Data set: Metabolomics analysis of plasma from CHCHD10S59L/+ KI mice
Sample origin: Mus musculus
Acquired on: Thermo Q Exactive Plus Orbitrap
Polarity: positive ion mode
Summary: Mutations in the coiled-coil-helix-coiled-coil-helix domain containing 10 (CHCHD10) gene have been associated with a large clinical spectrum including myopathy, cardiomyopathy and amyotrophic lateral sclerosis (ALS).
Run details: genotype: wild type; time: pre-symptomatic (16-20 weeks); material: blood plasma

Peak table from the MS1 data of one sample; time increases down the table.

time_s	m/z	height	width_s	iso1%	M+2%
805	520.342	3.6e5	1	31	-
805	60.045	3.8e5	3	-	-
806	178.059	3.5e5	9	-	-
806	157.074	3.3e5	10	-	-
808	496.341	6.2e5	1	26	-
808	520.341	3.2e5	1	-	-
808	448.748	6.1e5	8	19	-
808	112.076	5.4e5	20	-	-
809	354.013	3.1e5	6	-	-
809	61.041	5.9e5	7	-	-
809	449.250	3.1e5	8	-	-
810	144.983	3.3e5	13	-	-
810	114.067	6.2e5	10	-	-
811	114.092	4.7e5	11	-	-
811	468.764	3.5e5	4	49	-
812	70.066	5.3e5	12	-	-
812	74.061	4.9e5	19	-	-
812	496.341	5.2e5	2	27	-
813	72.082	5.9e5	80	-	-
813	368.148	6.4e5	5	18	-
813	372.143	5.8e5	4	20	-
814	70.066	7.6e5	2	5	-
814	130.098	6.0e5	4	-	-
814	158.093	1.1e6	4	6	-
814	176.117	8.2e5	4	-	-
814	413.745	3.2e5	7	-	-
816	86.061	5.4e5	12	-	-
816	112.076	4.9e5	6	-	-
816	523.131	3.6e5	4	21	37
816	496.341	1.0e6	1	18	-
816	520.341	4.9e5	1	-	-
816	524.373	3.3e5	1	23	-
817	132.077	3.6e5	2	-	-
818	104.108	7.6e5	3	6	-
818	162.113	4.9e5	2	-	-
818	288.156	1.7e6	5	13	-
819	384.179	6.3e5	4	17	-
819	353.011	5.2e5	6	-	-
819	697.031	5.1e5	5	24	74
819	428.169	3.3e5	4	-	-
819	235.093	1.2e6	7	10	-
821	454.748	7.6e5	4	48	-
822	462.763	4.4e5	4	53	-
823	104.108	1.2e6	2	5	-
823	162.113	7.2e5	2	6	-
823	496.341	5.9e5	2	21	-
823	132.077	3.9e5	2	-	-
823	520.341	3.3e5	2	36	-
828	454.748	7.3e5	4	52	-
828	358.127	4.8e5	4	14	-
831	162.113	6.3e5	3	-	-
832	104.108	2.0e6	2	5	-
832	132.077	3.3e5	2	-	-
834	114.092	4.7e5	28	-	-
835	356.148	9.4e5	6	-	-
837	162.113	4.2e5	3	8	-
843	147.113	1.1e6	15	9	-
844	112.076	5.1e5	30	-	-
846	392.703	6.0e5	5	45	-
850	114.092	4.7e5	8	-	-
850	104.108	1.6e6	1	5	-
850	162.113	7.4e5	1	7	-
850	132.077	4.5e5	1	-	-
850	223.989	3.7e5	2	-	-
850	74.072	3.6e5	1	-	-
850	170.118	3.2e5	1	-	-
851	185.056	1.9e6	4	8	-
852	127.106	5.7e5	5	-	-
852	61.041	5.6e5	66	-	-
852	420.717	5.6e5	6	53	-
853	496.341	3.1e5	1	-	-
854	74.061	5.3e5	62	-	-
854	60.045	5.1e5	63	-	-
855	70.066	7.4e5	13	5	-
856	133.098	1.6e6	7	6	-
856	332.040	6.0e5	6	12	41
856	115.087	4.9e5	6	-	-
858	104.108	1.1e6	3	5	-
858	162.113	4.6e5	3	-	-
859	288.156	2.2e6	5	-	-
860	114.092	4.8e5	26	-	-
861	112.076	5.0e5	12	-	-
866	162.113	3.2e5	4	-	-
869	60.045	4.3e5	8	-	-
871	393.710	6.0e5	5	-	-
872	70.066	3.7e5	3	-	-
872	240.101	4.4e5	5	10	-
872	162.113	3.0e5	4	-	-
875	156.077	7.9e5	8	8	-
875	112.076	5.6e5	16	-	-
875	295.151	3.6e5	5	12	-
876	110.072	3.3e5	9	-	-
876	175.119	3.0e5	8	-	-
876	102.092	3.3e5	57	-	-
876	496.341	6.4e5	2	-	-
876	129.103	7.6e5	5	8	-
877	496.341	4.2e5	1	-	-
879	392.703	1.6e6	7	-	-
880	74.061	4.1e5	5	-	-
880	256.095	3.6e5	5	-	-
